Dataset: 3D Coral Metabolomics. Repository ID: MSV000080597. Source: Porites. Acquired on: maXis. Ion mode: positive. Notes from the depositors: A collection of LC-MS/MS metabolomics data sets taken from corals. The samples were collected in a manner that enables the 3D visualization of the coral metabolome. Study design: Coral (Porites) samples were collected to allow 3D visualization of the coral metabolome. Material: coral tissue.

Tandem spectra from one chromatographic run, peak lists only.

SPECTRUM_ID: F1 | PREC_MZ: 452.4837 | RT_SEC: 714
mz | Height
--- | ---
452.4826 | 100
391.1793 | 10
309.1841 | 11
287.1718 | 11
256.2686 | 19
237.1152 | 11
231.1175 | 10
228.2330 | 28
226.9691 | 11
213.0338 | 10
200.2014 | 22
148.9342 | 11
88.0813 | 12
83.0112 | 11
END

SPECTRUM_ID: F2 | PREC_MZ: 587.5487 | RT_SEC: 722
mz | Height
--- | ---
587.5414 | 100
459.3173 | 14
337.1076 | 12
326.9827 | 13
317.8704 | 13
317.2116 | 13
247.1237 | 15
231.1507 | 13
211.0972 | 16
202.7906 | 14
198.8694 | 13
181.0873 | 16
171.9919 | 12
140.9042 | 14
END

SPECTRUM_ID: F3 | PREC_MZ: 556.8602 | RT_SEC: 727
mz | Height
--- | ---
489.3938 | 55
371.0327 | 100
233.0311 | 81
226.9459 | 54
218.9168 | 85
216.9244 | 53
206.8977 | 74
177.0890 | 58
165.9277 | 52
162.0510 | 49
158.9627 | 77
135.0114 | 51
124.0860 | 55
107.9694 | 49
END

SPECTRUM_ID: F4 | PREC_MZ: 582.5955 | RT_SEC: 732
mz | Height
--- | ---
579.4965 | 19
539.5299 | 13
452.0410 | 12
365.1490 | 12
347.1811 | 12
309.1653 | 14
300.3095 | 16
299.3041 | 23
283.2847 | 29
282.2807 | 100
281.2973 | 44
226.0030 | 13
225.0656 | 11
212.9788 | 13
END

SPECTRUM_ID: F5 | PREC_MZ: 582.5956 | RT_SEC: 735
mz | Height
--- | ---
538.5317 | 14
299.3100 | 28
283.2846 | 17
282.2810 | 100
281.2933 | 20
274.9164 | 11
273.2808 | 10
218.9175 | 16
195.9707 | 12
191.0158 | 10
161.0156 | 11
158.9640 | 13
135.0021 | 10
87.9781 | 11
END

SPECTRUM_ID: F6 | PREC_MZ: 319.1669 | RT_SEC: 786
mz | Height
--- | ---
319.1672 | 100
294.1118 | 7
251.1238 | 11
249.1101 | 7
239.1057 | 9
238.1135 | 11
237.1162 | 26
236.1080 | 10
213.1129 | 40
206.1074 | 8
189.1052 | 6
174.0732 | 7
123.0912 | 7
107.0587 | 11
END

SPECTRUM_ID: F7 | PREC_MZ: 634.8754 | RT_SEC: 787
mz | Height
--- | ---
517.3284 | 21
379.1056 | 15
378.9035 | 13
371.1616 | 14
368.8765 | 13
352.8990 | 15
327.3564 | 16
242.1584 | 13
228.9497 | 13
226.9540 | 100
205.0841 | 16
158.9662 | 28
142.9406 | 14
106.9731 | 13
END

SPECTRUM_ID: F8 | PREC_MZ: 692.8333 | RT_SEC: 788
mz | Height
--- | ---
507.9244 | 17
422.8813 | 14
353.9009 | 21
290.8645 | 16
285.0090 | 14
283.2815 | 16
226.9803 | 17
226.9525 | 100
216.9226 | 73
187.1010 | 15
158.9644 | 13
106.0067 | 13
91.0552 | 16
82.9439 | 13
END

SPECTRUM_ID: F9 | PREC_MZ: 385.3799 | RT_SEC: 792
mz | Height
--- | ---
344.0542 | 12
343.1772 | 9
325.3293 | 27
324.3251 | 100
290.0623 | 8
261.1445 | 10
242.1461 | 9
237.1488 | 10
234.0884 | 9
217.0124 | 9
189.1135 | 10
143.0833 | 9
137.1378 | 9
123.0387 | 11
END

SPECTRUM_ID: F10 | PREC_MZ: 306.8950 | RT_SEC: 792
mz | Height
--- | ---
289.1118 | 15
250.2395 | 14
250.1420 | 15
249.1841 | 18
249.1364 | 52
237.1273 | 24
230.8732 | 18
207.1257 | 100
200.9745 | 14
198.1160 | 14
190.0961 | 24
166.0961 | 15
151.1059 | 14
148.0900 | 20
END

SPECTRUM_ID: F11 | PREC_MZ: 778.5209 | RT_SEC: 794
mz | Height
--- | ---
633.0904 | 16
519.4927 | 37
518.4946 | 100
504.8389 | 14
501.4856 | 28
500.4862 | 18
450.7225 | 13
346.8545 | 16
288.9291 | 14
280.2596 | 15
262.2525 | 37
123.9423 | 15
123.1136 | 14
89.0615 | 16
END
